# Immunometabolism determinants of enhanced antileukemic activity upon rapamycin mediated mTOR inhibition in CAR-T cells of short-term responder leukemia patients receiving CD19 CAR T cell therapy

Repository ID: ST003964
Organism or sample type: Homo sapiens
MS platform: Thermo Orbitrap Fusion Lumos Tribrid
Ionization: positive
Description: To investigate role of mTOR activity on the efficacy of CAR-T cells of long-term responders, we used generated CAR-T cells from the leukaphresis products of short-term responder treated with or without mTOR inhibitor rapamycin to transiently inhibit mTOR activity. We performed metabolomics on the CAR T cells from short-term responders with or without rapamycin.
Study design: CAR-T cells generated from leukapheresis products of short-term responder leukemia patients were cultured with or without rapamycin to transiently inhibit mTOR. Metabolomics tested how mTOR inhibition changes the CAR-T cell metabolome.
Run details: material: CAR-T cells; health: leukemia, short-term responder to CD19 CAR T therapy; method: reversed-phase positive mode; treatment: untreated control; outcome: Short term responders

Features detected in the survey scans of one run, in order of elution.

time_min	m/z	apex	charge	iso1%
13.74	478.2649	3.1e5	-	-
13.75	123.0997	2.0e6	-	-
13.75	265.2163	8.5e5	-	-
13.75	352.3210	8.0e5	-	-
13.75	288.1961	5.2e5	-	-
13.75	525.3042	5.2e5	-	-
13.75	330.1606	4.3e5	-	-
13.75	167.1430	3.4e5	-	-
13.75	163.1481	3.2e5	-	-
13.76	325.2375	6.8e5	-	-
13.76	356.2793	4.3e5	-	-
13.76	243.1952	3.5e5	-	-
13.76	430.3164	3.4e5	-	-
13.77	111.5215	5.2e5	-	-
13.77	300.2536	5.2e5	-	-
13.77	453.2096	4.2e5	-	-
13.77	423.2742	3.8e5	-	-
13.77	471.2580	3.2e5	-	-
13.77	339.2164	3.2e5	-	-
13.79	339.2529	4.3e5	-	-
13.79	417.2101	4.2e5	-	-
13.79	321.2424	4.2e5	-	-
13.79	165.1274	3.6e5	-	-
13.79	581.3307	3.1e5	-	-
13.80	283.2268	5.8e5	-	-
13.80	269.2484	3.3e5	-	-
13.81	382.3164	1.8e6	-	-
13.81	497.2358	4.9e5	-	-
13.81	103.0753	3.8e5	-	-
13.81	379.2107	3.6e5	-	-
13.81	411.2739	3.1e5	-	-
13.82	688.3461	7.5e5	-	-
13.82	343.2858	3.9e5	-	-
13.82	323.2210	3.8e5	-	-
13.82	233.1538	3.8e5	-	-
13.82	384.3107	3.5e5	-	-
13.82	455.2643	3.2e5	-	-
13.82	151.1481	3.1e5	-	-
13.82	587.3039	3.0e5	-	-
13.83	439.2692	4.3e5	-	-
13.84	312.3628	7.7e5	-	-
13.84	467.2621	6.3e5	-	-
13.84	489.2306	3.5e5	-	-
13.84	374.2900	3.4e5	-	-
13.85	279.0933	3.0e5	-	-
13.86	437.1936	1.2e6	-	-
13.86	384.2956	7.1e5	-	-
13.86	381.2627	3.4e5	-	-
13.87	664.3458	1.6e6	1	39
13.87	523.2885	4.4e5	-	-
13.87	343.2113	3.5e5	-	-
13.87	448.2904	3.3e5	-	-
13.87	253.2162	3.3e5	-	-
13.87	550.3223	3.2e5	-	-
13.88	732.5474	1.1e6	1	40
13.88	511.2515	4.9e5	-	-
13.88	330.2276	3.1e5	-	-
13.89	297.0828	1.9e6	1	15
13.89	299.0620	4.8e5	-	-
13.89	248.0590	3.4e5	-	-
13.90	494.2068	1.0e6	-	-
13.90	128.9507	3.6e5	-	-
13.90	379.2468	3.5e5	-	-
13.90	297.2064	3.1e5	-	-
13.91	371.1679	4.7e5	-	-
13.91	555.2774	4.7e5	-	-
13.91	583.3458	4.0e5	-	-
13.91	449.2890	3.9e5	-	-
13.91	407.2786	3.8e5	-	-
13.91	338.2177	3.7e5	-	-
13.91	521.3102	3.1e5	-	-
13.91	474.2699	3.0e5	-	-
13.92	350.3054	3.2e5	-	-
13.92	371.1011	3.1e5	-	-
13.92	587.3041	3.0e5	-	-
13.92	199.0964	3.0e5	-	-
13.92	444.3325	3.0e5	-	-
13.93	286.1651	3.5e5	-	-
13.93	388.2695	3.3e5	-	-
13.93	391.2470	3.1e5	-	-
13.94	399.2377	4.7e5	-	-
13.94	518.3324	3.7e5	-	-
13.95	325.2011	1.6e6	-	-
13.95	383.2792	5.2e5	-	-
13.95	417.2101	5.1e5	-	-
13.95	468.3077	4.4e5	-	-
13.95	555.3145	3.9e5	-	-
13.95	315.1802	3.8e5	-	-
13.95	117.9595	3.2e5	-	-
13.95	145.1012	3.2e5	-	-
13.95	395.2424	3.0e5	-	-
13.96	123.9643	3.3e5	-	-
13.97	506.2960	4.0e5	-	-
13.97	320.1705	3.7e5	-	-
13.97	153.1274	3.7e5	-	-
13.97	229.1436	3.6e5	-	-
13.98	327.2531	8.8e5	-	-
13.98	690.3619	5.7e5	-	-
13.98	309.2427	4.5e5	-	-
13.98	367.2474	4.5e5	-	-
